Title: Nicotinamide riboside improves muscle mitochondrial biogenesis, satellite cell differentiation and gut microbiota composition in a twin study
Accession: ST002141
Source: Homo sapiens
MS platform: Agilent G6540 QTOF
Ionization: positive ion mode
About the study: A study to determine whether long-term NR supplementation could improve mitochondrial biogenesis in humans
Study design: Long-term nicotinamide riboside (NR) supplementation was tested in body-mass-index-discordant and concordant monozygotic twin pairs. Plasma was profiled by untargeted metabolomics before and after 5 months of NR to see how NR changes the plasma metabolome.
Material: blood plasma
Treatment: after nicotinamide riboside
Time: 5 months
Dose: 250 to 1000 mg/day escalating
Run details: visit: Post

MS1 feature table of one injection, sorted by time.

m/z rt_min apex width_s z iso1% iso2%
251.183 6.96 5.5e2 2 - - -
421.997 6.96 4.0e2 5 - - -
168.123 6.97 7.3e2 7 - - -
365.064 6.98 1.2e3 3 - - -
200.041 6.98 1.0e3 4 - - -
502.086 6.98 1.0e3 5 - - -
534.040 6.98 5.9e2 7 - - -
256.001 6.98 4.4e2 6 - - -
395.353 6.98 4.2e2 6 - - -
409.373 6.98 3.8e2 15 - - -
193.143 6.99 9.4e2 17 - - -
524.068 6.99 8.3e2 4 - - -
501.081 6.99 7.1e2 2 - - -
229.198 6.99 5.9e2 12 - - -
162.127 6.99 4.8e2 6 - - -
384.397 6.99 3.8e2 2 - - -
453.398 7.00 4.6e2 7 - - -
417.196 7.00 3.9e2 4 - - -
496.420 7.02 8.5e2 54 - - -
226.177 7.02 5.1e2 4 - - -
285.298 7.03 3.8e2 10 - - -
114.055 7.04 9.2e2 4 - - -
157.133 7.04 4.9e2 22 - - -
123.055 7.04 4.1e2 43 - - -
644.492 7.04 4.0e2 3 - - -
147.076 7.05 4.6e2 16 - - -
557.443 7.05 3.9e2 4 - - -
126.103 7.06 1.2e3 3 - - -
149.024 7.06 7.2e2 15 - - -
340.350 7.06 4.2e2 9 - - -
227.171 7.07 7.3e2 7 - - -
168.123 7.07 6.7e2 17 - - -
125.072 7.07 5.4e2 3 - - -
199.142 7.08 4.1e2 9 - - -
142.098 7.09 6.7e2 7 - - -
203.064 7.09 5.0e2 15 - - -
628.497 7.09 4.3e2 6 - - -
439.384 7.10 5.7e2 4 - - -
225.131 7.10 5.6e2 23 - - -
184.985 7.11 9.1e2 12 - - -
212.143 7.12 6.5e2 18 - - -
571.464 7.12 5.6e2 9 - - -
333.301 7.12 4.4e2 9 - - -
205.155 7.13 6.6e2 2 - - -
237.231 7.13 4.6e2 11 - - -
358.368 7.13 3.9e2 27 - - -
349.230 7.14 2.0e3 2 - - -
311.314 7.14 4.9e2 13 - - -
520.119 7.14 4.5e2 2 - - -
469.392 7.14 4.2e2 4 - - -
197.101 7.15 2.4e3 4 - - -
116.071 7.15 1.0e3 4 - - -
130.097 7.15 9.7e2 2 - - -
371.213 7.15 8.8e2 2 - - -
158.092 7.15 8.3e2 2 - - -
199.131 7.16 7.2e2 6 - - -
571.459 7.16 4.1e2 20 - - -
658.510 7.17 5.8e2 34 1 50 -
103.050 7.17 4.4e2 13 - - -
158.154 7.19 8.8e2 7 - - -
229.199 7.19 6.0e2 8 - - -
227.172 7.20 8.1e2 6 - - -
205.084 7.20 5.0e2 4 - - -
363.310 7.20 4.6e2 6 - - -
123.085 7.21 1.1e3 26 - - -
242.220 7.21 4.9e2 4 - - -
369.382 7.21 4.7e2 6 - - -
385.351 7.21 3.8e2 4 - - -
186.981 7.22 6.7e2 7 - - -
368.998 7.22 6.4e2 6 - - -
157.170 7.22 6.2e2 15 - - -
237.235 7.22 6.0e2 4 - - -
316.321 7.22 5.5e2 14 - - -
208.131 7.22 5.1e2 6 - - -
203.063 7.22 4.2e2 2 - - -
538.539 7.22 4.1e2 14 - - -
152.118 7.23 8.0e2 6 - - -
243.288 7.24 6.5e2 7 - - -
322.286 7.24 6.3e2 6 - - -
584.471 7.24 6.2e2 34 - - -
225.132 7.24 5.6e2 6 - - -
184.145 7.24 4.4e2 5 - - -
212.143 7.25 6.1e2 4 - - -
166.122 7.25 4.9e2 7 - - -
679.513 7.26 4.3e2 6 - - -
181.133 7.26 4.0e2 10 - - -
272.232 7.27 4.3e2 16 - - -
347.137 7.29 1.1e3 2 - - -
84.081 7.29 9.9e2 2 - - -
437.346 7.29 4.8e2 14 - - -
707.494 7.29 3.8e2 7 - - -
129.102 7.30 1.1e3 3 - - -
169.095 7.30 7.5e2 4 - - -
145.076 7.30 5.8e2 21 - - -
493.121 7.30 5.2e2 3 - - -
170.129 7.30 4.7e2 4 - - -
136.112 7.31 8.4e2 4 - - -
212.146 7.31 4.8e2 13 - - -
255.157 7.33 4.3e2 5 - - -
139.049 7.34 4.9e2 10 - - -
229.200 7.34 3.9e2 9 - - -
115.087 7.35 2.4e3 2 - - -
104.071 7.35 1.3e3 20 - - -
70.065 7.35 1.2e3 2 - - -
336.322 7.35 6.2e2 12 - - -
394.165 7.36 8.2e2 13 - - -
111.056 7.36 5.7e2 11 - - -
199.129 7.36 5.3e2 7 - - -
137.071 7.36 4.6e2 13 - - -
513.418 7.36 3.8e2 25 - - -
105.954 7.37 1.4e3 20 - - -
382.378 7.37 1.1e3 12 - - -
143.117 7.38 6.9e2 13 - - -
145.985 7.38 6.0e2 18 - - -
312.364 7.38 5.6e2 12 - - -
237.234 7.38 5.0e2 5 - - -
708.514 7.38 4.5e2 12 - - -
141.959 7.39 1.1e3 10 - - -
229.197 7.39 5.4e2 13 - - -
272.232 7.39 5.0e2 7 - - -
157.133 7.39 4.6e2 11 - - -
266.223 7.40 4.3e2 13 - - -
285.297 7.41 4.6e2 5 - - -
172.956 7.42 7.1e2 15 - - -
237.231 7.44 4.4e2 5 - - -
156.113 7.44 4.0e2 22 - - -
527.157 7.45 8.4e2 4 - - -
276.121 7.47 1.2e3 3 - - -
174.954 7.47 7.3e2 7 - - -
358.369 7.47 4.1e2 10 - - -
312.325 7.48 5.6e2 24 - - -
322.289 7.48 5.4e2 10 - - -
182.986 7.49 1.5e3 13 - - -
311.316 7.49 4.3e2 7 - - -
103.050 7.49 4.0e2 4 - - -
377.328 7.50 4.7e2 9 - - -
181.169 7.50 4.0e2 9 - - -
64.016 7.51 1.4e3 18 - - -
199.134 7.51 6.3e2 10 - - -
584.472 7.51 5.0e2 13 - - -
336.325 7.52 4.3e2 7 - - -
413.264 7.52 4.0e2 3 - - -
226.180 7.52 4.0e2 2 - - -
644.495 7.52 4.0e2 16 - - -
428.335 7.53 6.5e2 5 - - -
90.935 7.53 5.0e2 18 - - -
162.127 7.53 4.7e2 9 - - -
355.012 7.55 2.0e3 3 - - -
357.008 7.55 8.6e2 4 - - -
369.384 7.55 4.1e2 26 - - -
358.094 7.55 3.8e2 7 - - -
112.039 7.56 3.9e2 10 - - -
439.382 7.57 7.0e2 15 - - -
112.006 7.58 4.1e2 5 - - -
178.123 7.59 4.4e2 3 - - -
571.462 7.59 4.1e2 10 - - -
152.036 7.60 1.2e3 6 - - -
223.989 7.60 1.1e3 4 - - -
350.016 7.61 1.4e3 4 - - -
153.033 7.61 9.1e2 6 - - -
212.144 7.61 6.6e2 5 - - -
224.988 7.61 5.0e2 6 - - -
307.002 7.61 4.9e2 3 - - -
425.367 7.61 4.5e2 9 - - -
322.284 7.61 4.3e2 8 - - -
208.134 7.62 6.4e2 51 - - -
197.989 7.62 6.3e2 3 - - -
240.018 7.62 5.1e2 4 - - -
195.025 7.62 4.9e2 4 - - -
239.016 7.63 1.1e3 5 - - -
614.483 7.63 8.7e2 15 - - -
333.301 7.63 6.4e2 4 - - -
707.491 7.63 4.4e2 4 - - -
453.398 7.64 5.7e2 13 - - -
584.477 7.64 4.9e2 12 - - -
540.447 7.65 7.5e2 53 - - -
358.367 7.65 5.4e2 4 - - -
372.991 7.67 5.1e2 4 - - -
156.077 7.67 4.9e2 16 - - -
156.113 7.67 4.2e2 7 - - -
226.180 7.67 4.0e2 6 - - -
370.999 7.68 1.5e3 3 - - -
243.288 7.68 6.0e2 23 - - -
311.313 7.68 4.5e2 10 - - -
378.324 7.68 4.1e2 10 - - -
340.350 7.69 5.0e2 15 - - -
527.433 7.70 4.6e2 12 - - -
584.471 7.70 4.5e2 6 - - -
282.280 7.70 4.3e2 9 - - -
325.201 7.70 3.9e2 4 - - -
158.154 7.71 8.1e2 20 - - -
199.130 7.71 6.3e2 12 - - -
103.050 7.71 4.9e2 12 - - -
239.148 7.71 4.9e2 27 - - -
347.019 7.72 7.0e2 13 - - -
199.142 7.72 4.1e2 6 - - -
565.567 7.72 3.9e2 16 - - -
380.337 7.73 7.6e2 16 - - -
336.318 7.74 5.3e2 4 - - -
112.039 7.74 4.8e2 8 - - -
308.293 7.74 4.3e2 15 - - -
428.339 7.75 4.9e2 9 - - -
708.509 7.77 5.2e2 20 - - -
600.464 7.78 4.5e2 10 - - -
538.538 7.78 4.0e2 14 - - -
124.039 7.78 3.9e2 7 - - -
364.341 7.79 7.1e2 21 - - -
172.956 7.79 4.3e2 15 - - -
316.321 7.79 4.0e2 13 - - -
571.461 7.81 4.2e2 13 - - -
358.367 7.82 5.3e2 11 - - -
237.232 7.82 5.2e2 9 - - -
395.166 7.82 4.1e2 8 - - -
125.986 7.84 9.0e2 12 - - -
168.122 7.84 6.5e2 31 - - -
145.075 7.84 5.8e2 14 - - -
377.326 7.84 4.9e2 13 - - -
195.185 7.85 6.0e2 2 - - -
162.126 7.85 5.4e2 7 - - -
279.160 7.85 4.4e2 34 - - -
125.107 7.88 2.0e3 9 - - -
346.010 7.88 5.2e2 13 - - -
184.984 7.89 4.0e2 6 - - -
312.363 7.90 5.7e2 9 - - -
243.026 7.90 5.6e2 4 - - -
243.287 7.91 4.3e2 5 - - -
347.017 7.92 5.3e2 12 - - -
336.322 7.93 8.1e2 29 - - -
371.866 7.93 3.9e2 5 - - -
382.379 7.94 1.4e3 10 - - -
675.678 7.94 1.0e3 4 1 39 -
235.093 7.94 7.9e2 4 - - -
380.338 7.94 7.2e2 15 - - -
146.080 7.94 4.6e2 17 - - -
111.056 7.94 4.3e2 9 - - -
340.353 7.94 4.1e2 4 - - -
263.088 7.95 2.4e3 4 - - -
382.882 7.95 1.8e3 3 - - -
366.911 7.95 1.3e3 4 - - -
308.916 7.95 1.0e3 4 - - -
284.914 7.95 6.0e2 3 - - -
450.888 7.95 5.6e2 2 - - -
112.039 7.95 5.6e2 7 - - -
455.846 7.95 5.4e2 2 - - -
486.859 7.95 5.2e2 2 - - -
384.348 7.96 1.1e3 18 - - -
142.939 7.96 1.1e3 11 - - -
244.191 7.96 8.8e2 29 - - -
262.888 7.96 8.2e2 5 - - -
387.838 7.96 6.8e2 4 - - -
229.199 7.96 5.9e2 13 - - -
114.055 7.96 5.7e2 11 - - -
203.065 7.96 5.0e2 7 - - -
137.982 7.96 4.6e2 2 - - -
236.947 7.96 4.4e2 6 - - -
122.054 7.97 9.7e2 12 - - -
202.997 7.97 6.7e2 4 - - -
395.356 7.97 5.4e2 20 - - -
378.324 7.97 5.3e2 12 - - -
483.408 7.97 5.1e2 7 - - -
157.169 7.97 5.1e2 4 - - -
147.077 7.98 4.9e2 14 - - -
358.093 7.98 4.7e2 22 - - -
393.293 7.98 4.0e2 10 - - -
350.326 7.99 7.5e2 24 - - -
199.128 7.99 4.6e2 5 - - -
139.050 8.00 5.8e2 9 - - -
234.947 8.00 5.7e2 9 - - -
708.511 8.00 5.5e2 4 - - -
439.383 8.00 5.3e2 14 - - -
364.338 8.00 5.0e2 5 - - -
313.873 8.00 4.2e2 7 - - -
565.567 8.02 5.1e2 21 - - -
225.132 8.03 5.8e2 27 - - -
234.950 8.04 8.1e2 4 - - -
428.336 8.04 7.2e2 18 - - -
436.341 8.05 1.5e3 49 - - -
276.196 8.05 8.8e2 22 - - -
111.055 8.05 4.3e2 7 - - -
325.200 8.06 6.3e2 7 - - -
312.362 8.06 6.2e2 10 - - -
658.508 8.06 3.9e2 22 - - -
199.133 8.07 5.0e2 9 - - -
210.161 8.07 4.2e2 9 - - -
385.349 8.07 4.2e2 6 - - -
147.984 8.07 3.9e2 7 - - -
182.985 8.08 9.2e2 6 - - -
141.958 8.08 8.4e2 4 - - -
165.111 8.08 6.3e2 9 - - -
512.413 8.08 5.6e2 7 - - -
384.403 8.09 5.6e2 33 - - -
218.977 8.10 9.3e2 10 - - -
90.935 8.10 5.1e2 9 - - -
556.439 8.10 4.7e2 8 - - -
538.538 8.10 4.5e2 35 - - -
336.323 8.12 4.4e2 5 - - -
584.473 8.13 4.9e2 12 - - -
181.171 8.13 4.2e2 4 - - -
318.876 8.14 1.9e3 7 - - -
64.016 8.14 1.9e3 6 - - -
391.860 8.14 7.2e2 4 - - -
452.398 8.14 6.7e2 5 - - -
413.269 8.14 5.2e2 6 - - -
552.788 8.14 4.7e2 5 - - -
448.834 8.15 1.7e3 4 - - -
344.877 8.15 1.6e3 4 - - -
394.352 8.15 1.6e3 42 - - -
359.902 8.15 1.5e3 5 - - -
385.901 8.15 1.4e3 4 - - -
84.959 8.15 1.3e3 7 - - -
474.835 8.15 1.0e3 4 - - -
578.792 8.15 7.4e2 4 - - -
322.283 8.15 5.5e2 6 - - -
527.434 8.15 4.5e2 24 - - -
386.864 8.16 6.8e2 8 - - -
245.915 8.16 5.4e2 7 - - -
422.834 8.16 5.1e2 7 - - -
377.327 8.16 4.0e2 13 - - -
435.324 8.17 9.0e2 8 - - -
427.889 8.17 7.2e2 5 - - -
188.918 8.17 5.7e2 10 - - -
358.368 8.17 5.2e2 10 - - -
103.049 8.17 3.9e2 26 - - -
282.905 8.18 1.6e3 8 - - -
600.466 8.18 5.1e2 9 - - -
364.343 8.19 4.7e2 6 - - -
323.931 8.20 1.1e3 11 - - -
350.892 8.20 6.0e2 15 - - -
237.230 8.20 5.0e2 5 - - -
409.372 8.21 4.1e2 6 - - -
171.151 8.21 3.9e2 6 - - -
211.086 8.22 5.0e2 10 - - -
137.070 8.23 4.5e2 3 - - -
307.914 8.24 7.3e2 13 - - -
413.266 8.25 5.7e2 7 - - -
123.055 8.25 5.7e2 24 - - -
114.091 8.25 4.3e2 4 - - -
427.887 8.25 4.0e2 9 - - -
132.101 8.26 1.1e3 10 - - -
512.417 8.26 8.5e2 23 - - -
227.174 8.26 7.1e2 6 - - -
193.974 8.27 1.2e3 12 - - -
218.982 8.27 1.1e3 29 - - -
340.349 8.27 4.7e2 9 - - -
142.097 8.28 6.4e2 24 - - -
211.002 8.28 6.1e2 10 - - -
308.295 8.28 5.4e2 16 - - -
364.339 8.28 4.8e2 6 - - -
279.160 8.28 4.6e2 10 - - -
242.220 8.29 4.5e2 5 - - -
111.055 8.29 3.8e2 11 - - -
195.185 8.30 5.5e2 20 - - -
139.049 8.30 4.0e2 7 - - -
212.144 8.31 6.1e2 15 - - -
239.148 8.32 4.9e2 7 - - -
272.232 8.32 4.8e2 9 - - -
199.132 8.33 6.5e2 5 - - -
226.180 8.33 5.8e2 9 - - -
235.000 8.34 1.4e3 27 - - -
237.234 8.34 6.2e2 12 - - -
225.131 8.34 5.6e2 6 - - -
483.412 8.34 4.3e2 5 - - -
212.147 8.35 6.1e2 9 - - -
210.161 8.35 4.6e2 4 - - -
261.961 8.35 4.3e2 9 - - -
271.916 8.36 7.4e2 23 - - -
112.039 8.36 4.7e2 10 - - -
384.346 8.37 7.7e2 21 - - -
336.323 8.37 7.0e2 14 - - -
145.076 8.37 5.4e2 7 - - -
145.985 8.38 4.4e2 27 - - -
378.980 8.40 1.4e3 3 - - -
203.064 8.40 4.7e2 28 - - -
229.198 8.42 5.3e2 18 - - -
137.070 8.42 4.5e2 22 - - -
340.353 8.43 4.6e2 6 - - -
316.321 8.43 4.0e2 20 - - -
312.361 8.44 6.8e2 10 - - -
540.445 8.45 6.0e2 12 - - -
395.357 8.45 4.7e2 17 - - -
382.379 8.46 9.8e2 42 - - -
136.930 8.46 5.1e2 25 - - -
226.181 8.47 5.9e2 5 - - -
237.231 8.47 5.8e2 7 - - -
325.201 8.47 4.6e2 18 - - -
162.127 8.48 4.7e2 7 - - -
336.325 8.49 4.7e2 9 - - -
413.265 8.49 4.3e2 12 - - -
193.141 8.50 8.3e2 11 - - -
419.314 8.50 6.1e2 13 - - -
225.131 8.50 5.4e2 10 - - -
364.339 8.50 4.4e2 11 - - -
139.050 8.50 4.2e2 6 - - -
483.406 8.50 4.2e2 6 - - -
124.039 8.51 5.3e2 15 - - -
212.143 8.52 5.8e2 5 - - -
239.151 8.52 4.2e2 9 - - -
168.016 8.52 4.1e2 9 - - -
244.191 8.53 8.4e2 8 - - -
195.186 8.53 7.4e2 10 - - -
